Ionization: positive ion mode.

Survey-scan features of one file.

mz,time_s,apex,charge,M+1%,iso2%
110.024,401,2.0e1,-,-,-
143.960,401,1.1e1,-,-,-
102.022,402,1.9e1,-,-,-
115.973,402,1.8e1,-,-,-
113.019,404,1.1e1,-,-,-
158.002,405,4.0e1,-,-,-
186.954,406,4.9e1,-,-,-
241.883,406,1.0e1,-,-,-
184.972,406,7.1e0,-,-,-
159.966,406,1.3e1,-,-,-
111.524,406,8.1e0,-,-,-
171.995,407,1.4e1,-,-,-
156.975,407,1.2e1,-,-,-
126.961,407,9.6e0,-,-,-
114.969,408,1.2e1,-,-,-
112.020,409,3.9e1,-,-,-
154.990,409,1.6e1,-,-,-
131.972,409,6.1e0,-,-,-
1461.642,410,1.0e1,-,-,-
100.510,411,9.4e0,-,-,-
126.965,411,7.1e0,-,-,-
199.986,411,6.1e0,-,-,-
186.959,412,3.5e1,-,-,-
102.091,413,7.1e0,-,-,-
143.955,414,9.1e0,-,-,-
145.928,414,9.2e0,-,-,-
141.963,415,4.6e1,-,-,-
110.022,415,2.0e1,-,-,-
147.973,416,7.1e0,-,-,-
116.982,416,1.0e1,-,-,-
128.954,417,5.1e1,-,-,-
169.979,418,1.8e1,-,-,-
171.990,418,1.5e1,-,-,-
143.044,418,1.4e1,-,-,-
563.264,419,5.3e0,-,-,-
557.119,419,1.1e1,-,-,-
102.039,419,7.1e0,-,-,-
208.942,419,6.1e0,-,-,-
111.524,420,1.2e1,-,-,-
600.264,420,7.1e0,-,-,-
186.959,421,5.0e1,-,-,-
599.269,421,2.3e1,-,-,-
125.976,421,1.1e1,-,-,-
285.155,421,6.1e0,-,-,-
182.973,422,1.3e1,-,-,-
102.020,422,2.1e1,-,-,-
112.962,422,1.7e1,-,-,-
154.995,423,1.3e1,-,-,-
137.973,423,9.7e0,-,-,-
332.067,423,4.2e1,-,-,-
143.959,423,1.2e1,-,-,-
111.990,425,2.0e1,-,-,-
145.931,425,1.3e1,-,-,-
601.275,425,6.4e0,-,-,-
158.006,426,4.1e1,-,-,-
171.994,426,1.2e1,-,-,-
133.100,428,6.1e0,-,-,-
385.135,428,2.8e1,-,-,-
112.521,428,7.1e0,-,-,-
111.987,429,3.0e1,-,-,-
424.141,429,1.0e1,-,-,-
681.381,429,1.7e1,-,-,-
102.015,429,1.6e1,-,-,-
363.164,429,8.1e0,-,-,-
184.979,429,8.1e0,-,-,-
266.051,430,3.9e1,1,31,-
241.876,430,1.1e1,-,-,-
681.347,430,9.8e0,-,-,-
258.878,430,6.1e0,-,-,-
276.195,431,5.6e1,-,-,-
149.134,431,3.1e1,-,-,-
713.319,431,2.1e1,-,-,-
367.170,431,1.1e1,-,-,-
352.204,431,3.4e1,-,-,-
675.191,431,6.1e0,-,-,-
114.971,432,1.2e1,-,-,-
131.971,432,8.5e0,-,-,-
117.939,433,7.1e0,-,-,-
100.513,433,1.6e1,-,-,-
186.953,435,4.7e1,-,-,-
130.011,436,2.0e1,-,-,-
528.133,436,1.7e1,-,-,-
117.946,436,1.2e1,-,-,-
169.977,438,1.6e1,-,-,-
313.895,438,6.1e0,-,-,-
128.960,438,5.9e1,-,-,-
114.971,438,1.4e1,-,-,-
112.523,439,9.9e0,-,-,-
158.003,439,3.7e1,-,-,-
145.928,440,1.2e1,-,-,-
117.962,440,8.6e0,-,-,-
141.960,441,4.0e1,-,-,-
112.965,441,2.2e1,-,-,-
111.525,441,1.1e1,-,-,-
143.967,441,1.2e1,-,-,-
102.097,441,6.1e0,-,-,-
110.021,442,2.1e1,-,-,-
226.173,442,1.8e1,-,-,-
396.202,443,5.4e0,-,-,-
126.962,443,9.1e0,-,-,-
